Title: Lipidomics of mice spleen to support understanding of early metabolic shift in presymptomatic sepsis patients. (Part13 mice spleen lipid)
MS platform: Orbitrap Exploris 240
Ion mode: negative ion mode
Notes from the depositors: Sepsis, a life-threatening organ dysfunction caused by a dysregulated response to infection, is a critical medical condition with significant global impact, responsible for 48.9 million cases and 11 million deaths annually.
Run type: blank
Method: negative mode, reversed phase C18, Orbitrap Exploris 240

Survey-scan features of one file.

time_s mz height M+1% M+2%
304 564.148 2.1e4 - -
305 436.817 2.3e4 - -
305 712.838 2.3e4 - -
305 244.849 2.1e4 - -
306 420.841 4.0e4 - -
306 550.798 3.9e4 - -
306 246.965 3.1e4 - -
306 482.811 3.1e4 - -
306 424.843 2.7e4 - -
307 515.115 2.7e4 - -
307 454.134 2.2e4 - -
307 393.172 2.4e4 - -
308 211.949 3.5e4 - -
308 311.875 2.5e4 - -
309 324.882 3.1e4 - -
309 320.875 2.9e4 - -
309 656.807 2.7e4 - -
309 391.872 2.5e4 - -
309 253.773 2.2e4 - -
309 254.917 2.7e4 - -
309 272.959 2.6e4 - -
309 381.859 2.5e4 - -
310 608.331 2.6e4 - -
311 222.028 2.4e4 - -
311 227.796 2.8e4 - -
312 625.803 3.8e4 - -
312 267.848 3.7e4 - -
312 482.811 3.5e4 - -
312 227.494 3.0e4 - -
312 544.184 2.9e4 - -
312 299.919 2.9e4 - -
312 275.906 2.6e4 - -
312 634.821 2.6e4 - -
312 336.931 2.3e4 - -
313 379.156 2.5e4 - -
313 280.940 2.2e4 - -
315 452.845 2.9e4 - -
315 504.864 2.2e4 - -
315 254.917 2.2e4 - -
316 566.835 4.0e4 - -
316 526.848 2.3e4 - -
316 522.195 2.2e4 - -
316 213.871 2.2e4 - -
317 359.973 3.0e4 - -
317 367.906 2.5e4 - -
317 381.859 2.3e4 - -
319 306.909 2.2e4 - -
320 257.955 2.8e4 - -
321 495.845 2.9e4 - -
321 617.227 2.4e4 - -
321 233.155 2.3e4 - -
321 564.829 2.2e4 - -
321 420.841 3.8e4 - -
321 211.831 2.7e4 - -
321 420.069 2.6e4 - -
321 216.780 2.6e4 - -
321 305.216 2.4e4 - -
321 323.900 2.3e4 - -
321 618.785 2.2e4 - -
322 712.772 2.1e4 - -
322 507.802 2.1e4 - -
323 525.867 2.2e4 - -
324 794.022 3.8e4 - -
324 201.822 2.6e4 - -
324 785.128 2.6e4 - -
325 783.128 4.3e4 - -
325 792.024 3.9e4 - -
325 793.025 3.5e4 - -
325 336.931 2.1e4 - -
325 238.871 2.9e4 - -
325 631.816 2.7e4 - -
325 824.069 2.1e4 - -
326 246.965 2.2e4 - -
326 696.794 2.2e4 - -
327 687.774 2.1e4 - -
328 291.884 3.1e4 - -
328 326.904 2.7e4 - -
328 311.875 2.2e4 - -
328 514.165 2.1e4 - -
329 603.810 2.8e4 - -
329 258.952 2.7e4 - -
329 436.816 2.2e4 - -
329 262.857 2.3e4 - -
329 410.812 2.2e4 - -
330 436.877 2.9e4 - -
330 656.807 2.4e4 - -
331 255.770 2.9e4 - -
331 304.903 2.6e4 - -
331 280.905 2.4e4 - -
331 505.802 2.4e4 77 -
331 221.850 2.1e4 - -
331 279.857 3.0e4 - -
331 309.174 2.8e4 - -
332 326.945 2.6e4 - -
332 254.917 2.4e4 - -
333 660.825 3.0e4 - -
333 302.899 2.4e4 - -
333 541.839 2.4e4 - -
333 460.875 2.2e4 - -
334 253.772 2.3e4 - -
334 305.900 2.1e4 - -
335 514.163 2.2e4 - -
335 712.775 2.2e4 - -
335 318.937 2.1e4 - -
335 306.859 2.1e4 - -
336 362.940 2.4e4 - -
336 500.141 2.1e4 - -
337 272.959 2.6e4 - -
337 504.863 2.1e4 - -
337 573.791 2.1e4 - -
339 634.822 2.5e4 - -
339 722.796 2.6e4 - -
339 306.909 2.3e4 - -
339 211.831 2.2e4 - -
339 247.840 2.2e4 - -
339 219.950 2.2e4 - -
340 234.912 3.7e4 - -
340 308.936 3.4e4 - -
341 551.799 2.1e4 - -
341 849.041 2.4e4 - -
341 851.038 2.3e4 - -
341 328.904 2.3e4 - -
341 311.875 2.2e4 - -
341 608.331 2.2e4 - -
342 212.946 2.4e4 - -
343 827.983 3.2e4 - -
343 829.980 3.2e4 - -
343 473.852 3.1e4 - -
343 221.851 2.2e4 - -
343 848.041 3.6e4 - -
343 850.039 3.0e4 - -
343 482.811 2.7e4 - -
343 367.906 2.6e4 - -
343 277.821 2.2e4 - -
343 304.902 2.1e4 - -
344 514.164 2.8e4 - -
344 429.877 2.7e4 - -
344 462.879 2.6e4 - -
344 229.881 2.3e4 - -
344 392.869 2.1e4 - -
345 236.759 2.4e4 - -
345 830.981 2.9e4 - -
345 280.905 2.6e4 - -
345 233.155 2.2e4 - -
346 564.830 2.8e4 - -
347 831.115 4.0e4 73 -
347 230.766 3.5e4 - -
347 384.875 3.0e4 - -
347 254.917 2.4e4 - -
347 690.778 2.1e4 - -
347 560.886 2.2e4 - -
348 712.838 2.6e4 - -
348 328.881 2.5e4 - -
348 722.795 2.4e4 - -
348 318.937 2.2e4 - -
349 238.871 2.7e4 - -
350 216.780 2.4e4 - -
350 306.858 2.2e4 - -
351 696.794 2.3e4 - -
352 397.889 2.4e4 - -
352 324.942 2.2e4 - -
353 495.845 2.8e4 - -
354 379.936 2.2e4 - -
354 666.060 2.1e4 - -
355 297.908 5.5e4 - -
355 315.965 5.1e4 - -
355 285.853 5.0e4 - -
355 618.786 4.7e4 - -
355 203.845 4.4e4 - -
355 309.858 4.3e4 - -
355 299.905 4.2e4 - -
355 359.973 3.7e4 - -
355 299.919 3.2e4 - -
355 381.859 3.2e4 - -
355 323.900 3.2e4 - -
355 626.253 3.0e4 - -
355 367.906 3.0e4 - -
355 522.195 2.7e4 - -
355 262.857 2.7e4 - -
355 513.169 2.4e4 - -
355 246.965 2.4e4 - -
355 566.774 2.2e4 - -
355 291.884 2.2e4 - -
355 233.915 2.1e4 - -
355 316.948 3.4e4 - -
355 526.848 2.2e4 - -
356 622.856 2.9e4 - -
356 222.028 2.2e4 - -
357 280.941 2.2e4 - -
357 328.881 2.7e4 - -
358 343.910 2.3e4 - -
359 790.782 2.3e4 - -
359 336.930 2.1e4 - -
359 389.891 2.9e4 - -
359 514.833 2.6e4 - -
359 505.137 2.3e4 - -
359 379.156 2.2e4 - -
359 582.818 2.2e4 - -
360 460.876 2.9e4 - -
360 304.903 2.2e4 - -
361 436.877 2.9e4 - -
361 256.822 2.1e4 - -
361 368.889 5.1e4 - -
361 722.796 3.3e4 - -
361 238.871 2.3e4 - -
362 257.955 2.9e4 - -
362 421.841 2.8e4 - -
363 495.844 2.6e4 - -
363 644.789 2.6e4 - -
363 353.200 2.1e4 - -
363 492.831 3.0e4 - -
363 311.875 2.4e4 - -
365 525.866 2.7e4 - -
365 544.840 2.5e4 - -
365 514.833 2.5e4 - -
365 212.947 2.2e4 - -
365 608.331 2.7e4 - -
365 504.864 2.2e4 - -
366 328.904 2.3e4 - -
367 279.857 2.8e4 - -
367 244.849 2.2e4 - -
367 253.772 2.2e4 - -
368 868.186 3.1e4 - -
368 758.764 2.1e4 - -
369 996.048 4.1e4 - -
369 980.083 3.2e4 - -
369 541.839 2.8e4 - -
369 420.840 2.5e4 - -
369 265.904 2.4e4 - -
369 448.831 2.3e4 - -
369 995.050 3.9e4 - -
369 992.051 3.3e4 89 -
369 223.028 3.0e4 - -
369 309.174 2.6e4 - -
369 272.959 2.4e4 - -
369 528.864 2.2e4 - -
370 867.187 3.3e4 - -
370 976.133 3.0e4 - -
370 238.932 2.1e4 - -
371 962.070 5.6e4 - -
371 994.049 5.4e4 - -
371 326.946 2.3e4 - -
371 625.803 2.2e4 - -
372 656.807 2.8e4 - -
373 457.879 3.7e4 - -
373 299.919 2.7e4 - -
373 436.878 2.6e4 - -
373 617.227 2.3e4 - -
373 634.762 2.3e4 - -
373 473.852 3.0e4 - -
373 354.913 2.3e4 - -
375 420.068 2.3e4 - -
375 432.857 2.2e4 - -
375 233.930 2.2e4 - -
375 526.849 2.1e4 - -
376 576.802 3.4e4 - -
377 307.897 4.3e4 - -
377 299.905 2.4e4 - -
377 311.875 2.1e4 - -
377 392.870 2.1e4 - -
377 716.777 2.3e4 - -
377 201.848 2.2e4 - -
377 397.889 2.2e4 - -
377 410.898 2.1e4 - -
377 238.932 2.1e4 - -
378 267.848 3.8e4 - -
379 305.900 2.7e4 - -
379 421.842 3.3e4 - -
379 644.785 3.0e4 - -
379 564.830 2.2e4 - -
381 441.892 2.5e4 - -
381 318.937 3.0e4 - -
381 211.949 2.8e4 - -
381 550.798 2.1e4 - -
382 275.906 2.6e4 - -
382 304.903 2.5e4 - -
382 273.918 2.3e4 - -
383 328.904 2.2e4 - -
383 247.840 2.1e4 - -
384 520.832 3.5e4 - -
384 212.929 2.5e4 - -
384 211.831 2.4e4 - -
384 202.940 2.3e4 - -
384 712.775 2.1e4 - -
385 660.825 2.4e4 - -
385 298.156 2.4e4 - -
386 212.946 2.5e4 - -
386 253.772 2.2e4 - -
387 200.859 5.4e4 - -
387 227.796 4.0e4 - -
387 517.112 2.8e4 - -
387 304.903 2.2e4 - -
387 314.736 2.2e4 - -
387 505.137 2.6e4 - -
389 381.859 3.0e4 - -
389 233.915 2.5e4 - -
389 272.959 3.3e4 - -
389 492.898 3.3e4 - -
389 297.004 2.6e4 - -
390 436.877 3.2e4 - -
390 564.829 2.4e4 - -
390 460.875 2.2e4 - -
390 213.870 2.1e4 - -
390 525.866 2.1e4 - -
391 656.807 3.0e4 - -
391 774.808 2.7e4 - -
391 324.882 3.2e4 - -
391 280.905 2.7e4 - -
391 644.788 2.4e4 - -
392 515.115 4.2e4 - -
392 306.919 3.0e4 - -
392 452.845 2.6e4 - -
392 219.950 2.4e4 - -
392 259.897 2.3e4 - -
392 250.847 2.3e4 - -
393 576.802 4.1e4 - -
393 218.982 2.8e4 - -
393 625.802 2.4e4 - -
393 712.776 2.4e4 - -
393 210.884 2.3e4 - -
393 242.852 5.3e4 - -
393 208.936 2.8e4 - -
393 233.155 2.1e4 - -
394 551.238 4.5e4 - -
394 291.200 4.3e4 - -
394 514.164 3.2e4 - -
394 410.898 2.9e4 - -
394 354.913 2.2e4 - -
395 870.504 4.7e4 64 -
395 273.918 3.4e4 - -
395 577.242 3.3e4 - -
395 395.908 2.9e4 - -
395 254.917 2.6e4 - -
395 258.819 2.3e4 - -
395 250.980 2.2e4 - -
395 244.849 2.2e4 - -
395 293.885 2.2e4 - -
395 876.521 3.9e4 - -
395 938.490 3.9e4 - -
395 609.266 3.1e4 - -
395 323.900 2.6e4 - -
395 326.904 2.6e4 - -
395 323.997 2.3e4 - -
395 535.287 2.3e4 - -
396 598.373 4.5e4 - -
396 214.783 3.3e4 - -
396 275.906 2.4e4 - -
396 716.776 2.2e4 - -
397 204.940 5.3e4 - -
397 550.798 4.2e4 - -
397 505.137 3.4e4 - -
397 299.919 3.1e4 - -
397 687.773 2.8e4 - -
397 291.884 2.6e4 - -
397 227.494 2.3e4 - -
397 262.856 2.1e4 - -
397 660.825 2.3e4 - -
398 619.787 5.2e4 - -
398 315.965 3.8e4 - -
398 367.906 3.4e4 - -
398 257.955 2.2e4 - -
399 420.841 4.0e4 - -
399 626.252 3.7e4 - -
399 285.853 3.3e4 - -
399 318.937 3.2e4 - -
399 482.810 2.5e4 - -
399 441.892 2.3e4 - -
399 617.227 2.2e4 - -
399 486.882 5.4e4 - -
399 307.935 4.4e4 - -
399 254.924 3.2e4 - -
399 522.195 2.7e4 - -
400 473.852 2.5e4 - -
400 429.876 2.2e4 - -
401 255.770 3.3e4 - -
401 722.795 2.9e4 - -
401 460.875 2.8e4 - -
401 421.841 2.5e4 - -
402 238.871 2.1e4 - -
403 211.831 2.6e4 - -
403 514.833 3.1e4 - -
403 304.903 2.5e4 - -
403 222.028 2.5e4 - -
405 272.959 2.3e4 - -
405 233.155 2.3e4 - -
405 618.221 5.5e4 44 -
405 696.794 2.7e4 - -
405 211.949 2.5e4 - -
405 419.075 2.3e4 - -
405 253.827 2.3e4 - -
406 227.796 4.5e4 - -
406 501.858 3.4e4 - -
406 285.853 3.2e4 - -
406 223.848 2.6e4 - -
406 448.100 2.3e4 - -
406 625.803 2.3e4 - -
406 355.157 2.2e4 - -
407 395.908 3.8e4 - -
407 618.786 2.5e4 - -
407 574.177 3.9e4 - -
